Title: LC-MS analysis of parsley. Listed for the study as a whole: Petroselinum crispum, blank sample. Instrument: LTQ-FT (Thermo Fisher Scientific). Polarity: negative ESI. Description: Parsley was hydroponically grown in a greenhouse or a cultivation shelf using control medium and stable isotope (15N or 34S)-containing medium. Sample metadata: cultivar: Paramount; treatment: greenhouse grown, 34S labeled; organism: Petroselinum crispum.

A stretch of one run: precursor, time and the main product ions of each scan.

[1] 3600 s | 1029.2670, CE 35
821.0641 <2> | 943.1022 <1> | 985.1096 <100> | 1010.8054 <1>

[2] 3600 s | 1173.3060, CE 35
966.3108 <3> | 1088.2986 <2> | 1112.1691 <1> | 1129.5521 <11> | 1130.1731 <100> |
1130.7869 <2>

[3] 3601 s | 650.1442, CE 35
273.1945 <4> | 376.3224 <5> | 417.2233 <4> | 459.2331 <3> | 518.0833 <17> |
519.9740 <5> | 578.4417 <3> | 593.4737 <5> | 606.0668 <100> | 631.3722 <6>

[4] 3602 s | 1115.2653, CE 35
864.2842 <3> | 985.9875 <1> | 1027.3213 <29> | 1028.1923 <100> | 1030.0271 <7> |
1071.2974 <11> | 1072.0774 <21> | 1097.7524 <3>

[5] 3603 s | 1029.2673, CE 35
821.1327 <2> | 985.1823 <100>

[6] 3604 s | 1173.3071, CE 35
966.2258 <2> | 1088.2677 <4> | 1112.1270 <3> | 1130.0737 <100> | 1156.1322 <1>

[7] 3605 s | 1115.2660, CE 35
863.1063 <1> | 986.0730 <2> | 1027.0737 <32> | 1028.1541 <100> | 1029.0608 <4> |
1029.9834 <3> | 1070.8877 <8> | 1071.8552 <24> | 1098.0848 <1>

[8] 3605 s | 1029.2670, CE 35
659.2711 <1> | 821.0271 <2> | 865.1335 <2> | 943.2402 <2> | 985.0872 <100>

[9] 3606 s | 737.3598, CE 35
268.8038 <26> | 587.9760 <19> | 589.2645 <100> | 648.8987 <24> | 677.2793 <42> |
691.4059 <48> | 693.3703 <75> | 694.9312 <64> | 714.7385 <17> | 718.9059 <63>

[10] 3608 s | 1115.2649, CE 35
864.0933 <1> | 985.2625 <1> | 986.0743 <2> | 1027.1620 <44> | 1028.1187 <100> |
1029.4268 <3> | 1030.1145 <3> | 1071.0309 <14> | 1072.0051 <23> | 1097.8458 <1>

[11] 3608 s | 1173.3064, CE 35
761.0618 <1> | 965.1698 <2> | 985.2668 <3> | 997.2754 <1> | 1087.1912 <3> |
1111.2161 <1> | 1129.1541 <100> | 1155.0190 <1>

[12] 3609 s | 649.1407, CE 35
211.0421 <10> | 417.0796 <13> | 548.3946 <9> | 604.5174 <30> | 605.4761 <29> |
606.3215 <100> | 607.5956 <29> | 617.8183 <19> | 631.5168 <15> | 632.2313 <18>

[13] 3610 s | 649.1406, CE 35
605.1776 <100> | 605.9052 <1> | 631.3409 <1>

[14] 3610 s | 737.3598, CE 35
587.1427 <32> | 588.4650 <52> | 589.3890 <100> | 614.0975 <20> | 675.2581 <16> |
677.1354 <25> | 691.2048 <33> | 693.2105 <55> | 695.2363 <73> | 714.8906 <30>

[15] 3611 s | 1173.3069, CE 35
469.3019 <1> | 717.5042 <1> | 965.1375 <3> | 985.1560 <1> | 1087.2668 <2> |
1111.0557 <1> | 1129.1210 <100>

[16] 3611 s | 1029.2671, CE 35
821.4430 <1> | 944.3333 <2> | 986.1021 <100> | 1012.4653 <1>

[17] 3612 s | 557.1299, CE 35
349.1597 <2> | 350.1666 <1> | 471.1771 <1> | 472.2347 <2> | 513.1263 <100> |
514.1321 <83> | 535.2966 <7> | 536.1971 <1> | 540.4526 <1>

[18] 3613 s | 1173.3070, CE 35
469.2241 <2> | 717.5249 <1> | 761.2674 <2> | 965.0198 <3> | 1087.0520 <1> |
1128.4841 <5> | 1129.1608 <100>

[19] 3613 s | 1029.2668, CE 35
822.3790 <3> | 944.2167 <1> | 986.0017 <100>

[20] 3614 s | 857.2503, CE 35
417.0056 <2> | 458.2504 <2> | 586.9549 <4> | 587.6310 <2> | 766.6229 <3> |
771.3917 <4> | 785.1741 <2> | 813.2452 <100> | 815.5132 <3> | 839.2328 <7>

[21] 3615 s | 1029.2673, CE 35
968.2410 <3> | 985.6125 <25> | 986.2725 <100> | 997.2781 <2>

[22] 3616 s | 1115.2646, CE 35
864.0829 <2> | 865.2416 <2> | 987.1992 <2> | 1026.9885 <4> | 1028.3960 <20> |
1029.2755 <100> | 1030.7471 <3> | 1072.8352 <16> | 1073.4700 <2> | 1099.0618 <3>

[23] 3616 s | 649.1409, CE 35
516.3321 <2> | 568.2468 <3> | 586.5413 <6> | 588.1119 <2> | 589.1791 <4> |
605.1595 <100> | 611.0148 <2> | 617.1943 <2> | 626.4695 <2> | 631.3550 <3>

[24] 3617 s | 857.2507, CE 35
587.2790 <5> | 663.4131 <2> | 681.8922 <2> | 709.0986 <2> | 739.4396 <2> |
795.3541 <2> | 813.1948 <100> | 814.0323 <4> | 815.5138 <3> | 834.7153 <2>

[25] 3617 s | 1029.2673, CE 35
617.1954 <1> | 775.0777 <2> | 943.8695 <2> | 944.9802 <1> | 945.5902 <1> |
985.3949 <1> | 987.0903 <100> | 987.9619 <1> | 999.2202 <1> | 1013.4053 <2>

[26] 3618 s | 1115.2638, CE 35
987.2576 <5> | 1027.0048 <4> | 1028.2391 <16> | 1029.2041 <100> | 1031.1702 <5> |
1055.3011 <2> | 1072.9971 <24> | 1098.8916 <2>

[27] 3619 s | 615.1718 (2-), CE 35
427.1854 <19> | 469.1848 <100> | 471.0974 <40> | 542.2513 <30> | 543.2490 <12> |
553.2574 <22> | 571.4022 <20> | 584.2159 <19> | 717.2307 <25> | 761.1043 <48>

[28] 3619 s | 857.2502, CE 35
564.4032 <4> | 587.1320 <7> | 681.1428 <3> | 711.2497 <3> | 811.3703 <3> |
813.2440 <100> | 815.2709 <2> | 825.1699 <3> | 834.7743 <4> | 839.5363 <6>

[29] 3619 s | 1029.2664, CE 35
369.3860 <2> | 822.4849 <2> | 835.2096 <1> | 968.5728 <2> | 977.6284 <1> |
985.2543 <3> | 986.5935 <21> | 987.2622 <100>

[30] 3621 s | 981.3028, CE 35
461.2042 <68> | 563.1115 <33> | 631.0042 <40> | 660.3585 <31> | 673.0759 <100> |
686.9656 <39> | 873.6971 <64> | 937.3156 <90> | 958.6499 <31> | 963.3131 <57>

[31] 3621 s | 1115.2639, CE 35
449.1660 <2> | 865.2391 <2> | 987.2051 <3> | 1027.1210 <4> | 1029.1559 <100> |
1031.0034 <6> | 1072.8147 <19>

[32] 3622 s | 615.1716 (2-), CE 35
325.1259 <17> | 427.1759 <22> | 469.1987 <100> | 471.1804 <46> | 542.2595 <46> |
553.1848 <29> | 571.1683 <35> | 584.2281 <18> | 717.2583 <22> | 761.1169 <41>

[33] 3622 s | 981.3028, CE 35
535.0012 <31> | 673.4048 <34> | 674.3857 <50> | 753.0106 <37> | 805.3622 <74> |
825.6322 <37> | 919.8405 <45> | 937.6169 <100> | 949.9708 <58> | 963.7864 <31>

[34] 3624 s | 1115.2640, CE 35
863.2671 <2> | 985.1415 <2> | 1027.1536 <100> | 1028.9742 <5> | 1070.3427 <2> |
1071.0325 <18>

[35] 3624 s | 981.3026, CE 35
365.3062 <23> | 461.2315 <23> | 624.9021 <17> | 673.2244 <22> | 713.3208 <27> |
761.0579 <18> | 819.4551 <21> | 878.9198 <17> | 937.3214 <100> | 963.5540 <64>

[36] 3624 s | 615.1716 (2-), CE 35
427.2924 <26> | 469.2485 <100> | 471.2102 <48> | 542.2103 <34> | 543.1899 <20> |
553.2164 <27> | 571.3670 <24> | 584.2364 <18> | 717.2414 <21> | 761.0948 <45>

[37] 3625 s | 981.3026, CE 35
308.1138 <23> | 462.1581 <30> | 486.1195 <32> | 589.3609 <17> | 751.4576 <21> |
837.3091 <100> | 838.3804 <42> | 935.9142 <30> | 938.3000 <45> | 963.6970 <85>

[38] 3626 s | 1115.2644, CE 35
863.0603 <2> | 985.1649 <2> | 1027.1615 <100> | 1028.8936 <6> | 1070.2634 <2> |
1070.9795 <18>

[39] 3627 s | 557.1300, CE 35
163.0356 <1> | 349.1942 <2> | 471.2798 <2> | 513.1375 <100> | 534.9805 <3>

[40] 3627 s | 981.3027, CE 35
365.3976 <38> | 545.3905 <22> | 550.3277 <36> | 660.4087 <22> | 753.4954 <19> |
793.7003 <20> | 819.5499 <45> | 837.3521 <26> | 937.6105 <100> | 963.4226 <67>

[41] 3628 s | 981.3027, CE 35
407.3011 <46> | 561.0468 <45> | 617.4017 <42> | 786.0967 <32> | 790.3639 <37> |
837.6107 <56> | 937.3115 <32> | 947.5603 <74> | 963.5377 <100> | 964.7075 <63>

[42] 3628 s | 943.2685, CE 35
265.0832 <11> | 325.1804 <16> | 327.2205 <12> | 453.1519 <8> | 471.1661 <15> |
617.1262 <26> | 635.2261 <17> | 779.1371 <100> | 899.2714 <13> | 925.2861 <13>

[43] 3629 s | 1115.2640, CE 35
863.0493 <2> | 985.0508 <3> | 1027.1012 <100> | 1028.9968 <5> | 1070.8685 <20> |
1097.0892 <1>

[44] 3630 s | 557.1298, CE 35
349.2083 <2> | 471.2825 <3> | 513.1415 <100> | 535.0348 <5>

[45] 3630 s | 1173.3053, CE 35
870.3975 <2> | 909.2819 <2> | 966.9216 <3> | 1089.2117 <4> | 1098.6929 <4> |
1129.1697 <7> | 1130.5563 <28> | 1131.2677 <100> | 1157.0063 <3> | 1160.3584 <5>

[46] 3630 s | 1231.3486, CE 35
469.2985 <71> | 615.2018 <21> | 635.3185 <15> | 717.1993 <100> | 761.1613 <62> |
1049.3892 <15> | 1067.1277 <58> | 1087.0763 <61> | 1116.5359 <18> | 1213.2859 <31>

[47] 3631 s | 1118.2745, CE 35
677.0253 <3> | 807.7212 <2> | 865.4403 <2> | 993.3481 <8> | 1028.0402 <12> |
1029.4443 <42> | 1030.1946 <100> | 1031.8376 <3> | 1057.0712 <4> | 1073.8052 <26>

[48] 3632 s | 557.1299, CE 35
349.1846 <2> | 471.1061 <2> | 513.1035 <100> | 535.1059 <6>

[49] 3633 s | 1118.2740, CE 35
807.2819 <3> | 988.0432 <6> | 1028.8066 <14> | 1029.5975 <15> | 1030.2620 <100> |
1031.7657 <15> | 1060.4554 <4> | 1068.9365 <4> | 1073.9590 <37> | 1100.0286 <3>

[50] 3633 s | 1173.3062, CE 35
564.3077 <3> | 587.6067 <4> | 718.6927 <8> | 870.3350 <3> | 967.0299 <7> |
1025.3582 <4> | 1088.8931 <4> | 1131.0194 <100> | 1138.1841 <4> | 1157.1420 <5>

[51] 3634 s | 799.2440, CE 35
545.2099 <6> | 563.1650 <58> | 587.1655 <100> | 589.1249 <3> | 604.5172 <4> |
605.2690 <18> | 631.1146 <98> | 755.3700 <15> | 757.2827 <3> | 781.3710 <2>

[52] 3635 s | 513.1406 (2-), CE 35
163.0518 <39> | 211.0863 <13> | 291.0661 <29> | 349.1157 <100> | 367.0864 <29> |
409.2444 <11> | 469.1844 <41> | 491.2210 <16> | 771.1141 <9> | 881.0911 <8>

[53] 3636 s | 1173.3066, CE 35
469.5635 <3> | 470.4027 <2> | 617.4973 <2> | 718.6183 <2> | 1028.2574 <2> |
1042.9005 <2> | 1129.2399 <6> | 1130.1293 <100> | 1130.7810 <2> | 1142.0709 <2>

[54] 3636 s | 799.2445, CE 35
269.2248 <2> | 545.1469 <3> | 563.1641 <50> | 587.2698 <85> | 588.9962 <2> |
605.2143 <19> | 631.1709 <100> | 739.2064 <2> | 754.6724 <4> | 755.3627 <16>

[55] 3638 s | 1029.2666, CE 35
821.1080 <2> | 943.2360 <2> | 985.0967 <100> | 985.7706 <1>

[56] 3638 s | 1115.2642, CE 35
864.0194 <3> | 986.0765 <6> | 1027.1858 <16> | 1028.1431 <100> | 1029.9189 <5> |
1071.4578 <9> | 1072.1487 <23> | 1098.0042 <1>

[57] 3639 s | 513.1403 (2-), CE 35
163.0672 <46> | 187.0469 <6> | 211.2291 <14> | 291.0752 <38> | 349.1768 <100> |
367.2034 <23> | 469.2242 <44> | 491.2325 <28> | 770.9938 <10> | 881.2095 <8>

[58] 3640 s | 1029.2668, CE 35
821.1946 <2> | 943.0482 <2> | 985.1173 <100>

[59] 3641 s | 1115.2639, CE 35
862.9377 <2> | 864.0005 <2> | 985.7141 <2> | 1027.1230 <59> | 1028.1323 <100> |
1028.9259 <3> | 1029.9137 <4> | 1070.3990 <4> | 1071.0979 <22> | 1072.0468 <26>

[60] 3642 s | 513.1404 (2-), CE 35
163.0557 <44> | 211.1066 <20> | 291.1070 <57> | 349.1993 <100> | 367.0908 <54> |
469.2028 <49> | 491.2253 <23> | 659.1085 <9> | 771.2426 <11> | 881.2676 <18>

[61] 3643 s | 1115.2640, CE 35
660.0742 <1> | 986.1990 <3> | 1027.3674 <18> | 1028.1252 <100> | 1030.0022 <2> |
1054.1191 <2> | 1070.4941 <1> | 1071.4159 <7> | 1072.0571 <30> | 1097.9756 <3>

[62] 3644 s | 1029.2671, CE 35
821.1561 <3> | 943.1742 <2> | 985.0917 <100>

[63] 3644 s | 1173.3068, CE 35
607.7035 <2> | 717.2322 <14> | 761.1635 <15> | 965.2231 <3> | 999.0718 <1> |
1009.2875 <2> | 1043.0841 <2> | 1086.8870 <2> | 1129.1688 <100> | 1149.2860 <3>

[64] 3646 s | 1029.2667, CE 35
822.2589 <2> | 944.0248 <2> | 985.2351 <20> | 986.1135 <100> | 1012.1831 <1>

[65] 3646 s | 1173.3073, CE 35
469.2097 <5> | 717.3135 <17> | 761.1391 <10> | 899.7892 <2> | 965.0919 <5> |
999.0090 <3> | 1085.4690 <2> | 1111.2786 <3> | 1128.5004 <3> | 1129.2476 <100>

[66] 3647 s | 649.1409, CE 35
546.2257 <2> | 586.4214 <2> | 587.5894 <3> | 589.2319 <2> | 603.2264 <2> |
604.2177 <6> | 605.2910 <100> | 616.1851 <2> | 630.1914 <4> | 631.0307 <3>

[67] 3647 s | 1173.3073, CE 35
469.4099 <7> | 660.2446 <4> | 717.1356 <4> | 718.2391 <10> | 761.0605 <7> |
761.9960 <19> | 986.1499 <3> | 1129.2585 <14> | 1130.2068 <100> | 1155.3442 <4>

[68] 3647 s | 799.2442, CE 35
527.0908 <2> | 563.2510 <62> | 587.2115 <71> | 588.1230 <2> | 605.2414 <44> |
631.0375 <100> | 753.2339 <3> | 754.4024 <3> | 755.2780 <15> | 781.1551 <2>

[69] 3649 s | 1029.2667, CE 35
822.2029 <3> | 943.9004 <3> | 985.5781 <36> | 986.3241 <100> | 1012.2292 <2>

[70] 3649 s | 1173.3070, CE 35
469.2845 <7> | 659.1411 <2> | 717.1890 <8> | 761.1215 <13> | 965.2631 <1> |
1087.0010 <3> | 1110.9292 <2> | 1129.1118 <100> | 1141.2358 <2> | 1154.3599 <2>

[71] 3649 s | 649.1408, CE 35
559.3035 <1> | 588.1096 <2> | 589.1605 <2> | 602.9415 <2> | 603.9719 <1> |
605.2464 <100> | 607.1448 <2> | 615.4135 <2> | 630.4593 <6> | 631.3306 <5>

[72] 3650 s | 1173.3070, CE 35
469.0360 <5> | 704.5544 <3> | 717.1425 <4> | 718.2426 <10> | 760.9869 <7> |
761.9406 <11> | 965.9766 <2> | 1029.6471 <3> | 1130.1492 <100> | 1156.6355 <3>

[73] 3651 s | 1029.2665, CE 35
291.1274 <1> | 660.2535 <1> | 821.2006 <2> | 822.2214 <3> | 944.2417 <1> |
985.3733 <21> | 986.1914 <100> | 1011.8011 <1> | 1012.4877 <1>

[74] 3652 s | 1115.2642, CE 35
659.7491 <1> | 703.0701 <3> | 865.3574 <3> | 1004.2626 <2> | 1027.1407 <4> |
1029.0853 <100> | 1031.0892 <5> | 1071.4553 <5> | 1072.9210 <21> | 1098.7924 <2>

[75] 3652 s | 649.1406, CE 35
490.5050 <2> | 503.0899 <2> | 508.1426 <2> | 563.0689 <2> | 585.2244 <2> |
588.2546 <3> | 589.3719 <2> | 605.2376 <100> | 630.3156 <7> | 631.3741 <4>

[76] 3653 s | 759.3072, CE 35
483.3803 <2> | 583.4427 <2> | 587.1368 <1> | 605.2546 <1> | 713.3546 <2> |
715.2615 <100> | 722.8466 <1> | 741.1177 <1>

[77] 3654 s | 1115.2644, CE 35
562.6212 <2> | 987.3478 <2> | 1011.0436 <5> | 1027.0372 <2> | 1027.9658 <3> |
1029.1516 <100> | 1054.9019 <11> | 1072.7889 <55> | 1073.5519 <3> | 1099.3369 <3>

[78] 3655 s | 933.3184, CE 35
295.2674 <10> | 355.1007 <18> | 397.1024 <15> | 415.2640 <24> | 417.1725 <16> |
499.1668 <10> | 739.1298 <9> | 757.3295 <100> | 799.1699 <14> | 889.1940 <11>

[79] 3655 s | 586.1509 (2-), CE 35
253.0052 <1> | 269.0396 <1> | 541.3719 <2> | 542.4457 <3> | 545.2170 <1> |
564.1903 <100> | 567.3834 <1> | 760.7992 <1>

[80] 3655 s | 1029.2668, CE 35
545.2318 <4> | 825.3560 <3> | 850.2782 <2> | 944.7714 <5> | 978.7996 <2> |
984.8964 <4> | 986.4844 <10> | 987.1708 <100> | 987.7844 <4> | 1012.2134 <3>

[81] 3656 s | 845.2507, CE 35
399.2403 <18> | 545.2630 <39> | 576.6744 <29> | 587.2988 <82> | 639.3281 <27> |
685.1761 <19> | 701.3843 <34> | 780.8839 <43> | 801.1267 <100> | 813.0641 <22>

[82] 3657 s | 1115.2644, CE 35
368.1380 <2> | 864.1682 <3> | 1028.2543 <8> | 1029.2306 <100> | 1030.7059 <2> |
1071.3306 <3> | 1072.7914 <39> | 1073.4149 <5> | 1087.1101 <2> | 1098.4540 <5>

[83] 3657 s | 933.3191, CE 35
295.1156 <14> | 355.2604 <14> | 383.2486 <11> | 397.0949 <29> | 415.1905 <36> |
417.2742 <15> | 499.2548 <19> | 757.3266 <100> | 799.2283 <9> | 889.2521 <13>

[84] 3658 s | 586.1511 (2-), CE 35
253.0475 <2> | 269.1386 <2> | 541.3372 <3> | 542.3368 <1> | 543.2834 <1> |
564.1926 <100> | 567.4017 <2> | 568.3839 <1> | 761.0436 <1>

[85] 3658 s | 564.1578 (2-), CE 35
269.1357 <100> | 270.1744 <18> | 291.0674 <13> | 367.1326 <10> | 431.1561 <21> |
469.1024 <13> | 491.2961 <26> | 533.2784 <13> | 761.0670 <9> | 983.1946 <7>

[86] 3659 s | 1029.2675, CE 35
472.1166 <1> | 515.2531 <1> | 617.1782 <2> | 752.1860 <1> | 823.1426 <4> |
919.6028 <1> | 971.2477 <3> | 985.0641 <2> | 987.0776 <100> | 993.7178 <2>

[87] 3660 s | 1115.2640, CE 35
367.2543 <2> | 658.9823 <2> | 863.1519 <2> | 985.2316 <3> | 1027.0957 <100> |
1029.2622 <4> | 1070.8379 <38>

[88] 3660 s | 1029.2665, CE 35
642.9506 <2> | 755.4391 <2> | 781.2797 <2> | 822.1101 <2> | 822.8374 <5> |
949.5554 <5> | 985.4656 <7> | 986.6534 <21> | 987.2750 <100> | 1012.3511 <4>

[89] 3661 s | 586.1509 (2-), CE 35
252.9985 <2> | 269.2169 <3> | 513.3522 <2> | 541.0903 <3> | 542.5723 <3> |
543.3474 <1> | 545.1026 <1> | 564.1712 <100> | 567.4171 <3> | 760.7969 <1>

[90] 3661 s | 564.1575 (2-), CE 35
269.0929 <100> | 270.0807 <16> | 291.1934 <10> | 367.0867 <10> | 431.1541 <20> |
469.1899 <9> | 491.1095 <15> | 491.9686 <7> | 533.2670 <9> | 983.1772 <7>

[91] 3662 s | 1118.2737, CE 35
367.3098 <13> | 545.3271 <10> | 730.2168 <19> | 986.6312 <20> | 999.3757 <7> |
1029.8040 <100> | 1073.7268 <60> | 1088.4615 <10> | 1099.1427 <8> | 1100.2585 <9>

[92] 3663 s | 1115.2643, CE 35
367.1382 <2> | 571.5658 <1> | 985.3406 <3> | 1027.0807 <100> | 1028.9144 <5> |
1070.9117 <32>

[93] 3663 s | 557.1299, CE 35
349.1686 <1> | 471.1513 <2> | 513.1060 <100> | 535.0707 <10>

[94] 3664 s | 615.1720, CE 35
427.2649 <29> | 451.0547 <18> | 469.2687 <93> | 471.1949 <100> | 509.2552 <19> |
513.1681 <22> | 525.2674 <20> | 553.1949 <35> | 571.2446 <39> | 597.1807 <38>

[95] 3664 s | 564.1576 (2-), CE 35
269.0735 <100> | 270.1219 <21> | 291.1116 <14> | 431.1614 <20> | 469.1182 <15> |
491.1428 <12> | 491.8651 <8> | 533.2610 <10> | 717.1816 <6> | 983.1350 <8>

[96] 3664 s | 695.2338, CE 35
370.2140 <3> | 371.1503 <4> | 401.2366 <21> | 402.1647 <3> | 545.1423 <4> |
563.2518 <100> | 564.3828 <12> | 630.9677 <5> | 650.9882 <4> | 677.3378 <3>

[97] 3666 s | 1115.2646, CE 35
366.9435 <2> | 656.8859 <1> | 659.0669 <2> | 863.1294 <3> | 984.9954 <3> |
1027.1111 <100> | 1028.9597 <6> | 1070.8832 <35> | 1096.9648 <1>

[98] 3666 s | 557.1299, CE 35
349.1789 <1> | 469.3599 <1> | 471.2175 <3> | 513.2212 <100> | 535.0280 <8>

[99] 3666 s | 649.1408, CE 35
255.0555 <12> | 297.2993 <8> | 298.1568 <32> | 299.1367 <40> | 428.8964 <8> |
489.0795 <11> | 605.5042 <13> | 606.2708 <100> | 628.1235 <15> | 631.3299 <11>

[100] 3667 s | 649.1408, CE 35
255.0250 <17> | 271.1502 <14> | 283.0704 <26> | 284.0542 <34> | 285.1533 <22> |
297.0331 <12> | 298.1110 <61> | 299.1444 <100> | 429.2997 <9> | 489.0154 <8>

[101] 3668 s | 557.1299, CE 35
349.3079 <2> | 469.3262 <1> | 471.1231 <4> | 513.0900 <100> | 535.0738 <6>

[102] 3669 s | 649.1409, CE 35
271.2692 <9> | 283.0520 <8> | 285.1520 <10> | 297.0182 <11> | 298.1497 <23> |
299.2032 <54> | 489.0539 <10> | 606.1531 <100> | 631.3315 <14> | 632.3419 <12>

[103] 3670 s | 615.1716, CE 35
425.1674 <17> | 427.1644 <39> | 469.2339 <91> | 471.1659 <100> | 509.1107 <25> |
513.2097 <34> | 525.0681 <24> | 553.1419 <52> | 571.2667 <25> | 597.1617 <42>

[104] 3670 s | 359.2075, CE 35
164.0219 <7> | 279.2519 <6> | 293.1149 <6> | 301.0173 <7> | 313.3228 <26> |
315.1920 <22> | 325.0273 <9> | 327.1281 <17> | 341.1815 <100> | 343.1122 <28>

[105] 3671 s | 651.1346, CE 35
255.0749 <19> | 271.1801 <11> | 283.1067 <26> | 284.0122 <48> | 285.1082 <23> |
297.0365 <9> | 298.0144 <54> | 299.1547 <100> | 429.2308 <9> | 489.2126 <7>

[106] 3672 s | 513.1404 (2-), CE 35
163.0488 <57> | 211.1078 <25> | 291.1583 <32> | 349.1982 <100> | 367.1288 <37> |
467.2955 <10> | 469.2540 <53> | 495.2797 <11> | 771.1476 <19> | 881.1414 <10>

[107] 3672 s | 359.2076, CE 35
271.1394 <4> | 292.9897 <6> | 297.2076 <8> | 313.1831 <4> | 314.6613 <4> |
315.3352 <22> | 323.1983 <4> | 327.2539 <24> | 341.1721 <100> | 342.9352 <6>

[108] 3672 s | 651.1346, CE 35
255.0304 <22> | 256.0212 <17> | 283.0893 <23> | 284.0764 <56> | 285.0808 <37> |
297.0095 <10> | 298.1112 <52> | 299.0806 <100> | 300.1292 <60> | 342.1611 <8>

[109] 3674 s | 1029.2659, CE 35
291.0793 <2> | 325.2147 <2> | 367.0977 <1> | 617.2162 <2> | 659.0270 <1> |
821.0449 <6> | 941.3334 <1> | 943.2987 <1> | 985.0724 <100>

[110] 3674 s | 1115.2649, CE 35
659.0907 <2> | 863.0107 <2> | 986.0403 <2> | 1027.4207 <18> | 1028.2567 <100> |
1030.0853 <3> | 1036.4965 <2> | 1071.0842 <3> | 1071.9946 <55> | 1098.0078 <2>

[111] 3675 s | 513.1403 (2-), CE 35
163.0965 <39> | 211.1790 <9> | 291.2122 <56> | 349.2349 <100> | 367.2070 <42> |
469.2166 <36> | 491.2484 <12> | 659.1453 <11> | 863.1453 <18> | 881.0444 <21>

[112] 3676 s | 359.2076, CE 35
243.1574 <4> | 285.2118 <5> | 299.2505 <17> | 301.2443 <4> | 313.3784 <15> |
315.2899 <16> | 327.2441 <11> | 341.2912 <100> | 342.7165 <6> | 344.3471 <7>

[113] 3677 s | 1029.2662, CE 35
291.1144 <1> | 324.9807 <2> | 366.9901 <3> | 659.1228 <2> | 821.1534 <8> |
931.5557 <1> | 941.5325 <1> | 942.9580 <4> | 985.1245 <100> | 1011.1628 <1>

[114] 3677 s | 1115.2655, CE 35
660.1255 <7> | 1027.2737 <24> | 1028.2246 <100> | 1029.6332 <3> | 1039.1135 <4> |
1054.3173 <2> | 1068.1190 <2> | 1070.6660 <6> | 1071.4860 <24> | 1072.1401 <34>

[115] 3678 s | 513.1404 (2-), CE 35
163.0154 <50> | 211.0760 <10> | 291.0641 <77> | 349.1243 <100> | 367.1339 <62> |
440.2692 <11> | 469.2131 <32> | 659.3369 <13> | 863.0218 <22> | 881.1958 <30>

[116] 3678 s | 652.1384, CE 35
256.0842 <14> | 283.0651 <26> | 284.1631 <44> | 285.1444 <31> | 286.0961 <10> |
298.1031 <33> | 299.0226 <100> | 300.1788 <47> | 490.1332 <13> | 608.1187 <11>

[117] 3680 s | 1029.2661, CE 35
291.0575 <2> | 325.0105 <3> | 367.1749 <2> | 617.1604 <3> | 659.1766 <2> |
821.2159 <4> | 941.3160 <2> | 943.3435 <2> | 985.1270 <100> | 1011.2087 <2>

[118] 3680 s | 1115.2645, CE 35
366.9447 <8> | 659.4370 <7> | 660.3694 <8> | 702.8942 <6> | 986.1328 <6> |
1027.0487 <18> | 1028.2256 <100> | 1029.9135 <8> | 1070.7947 <9> | 1071.9037 <55>
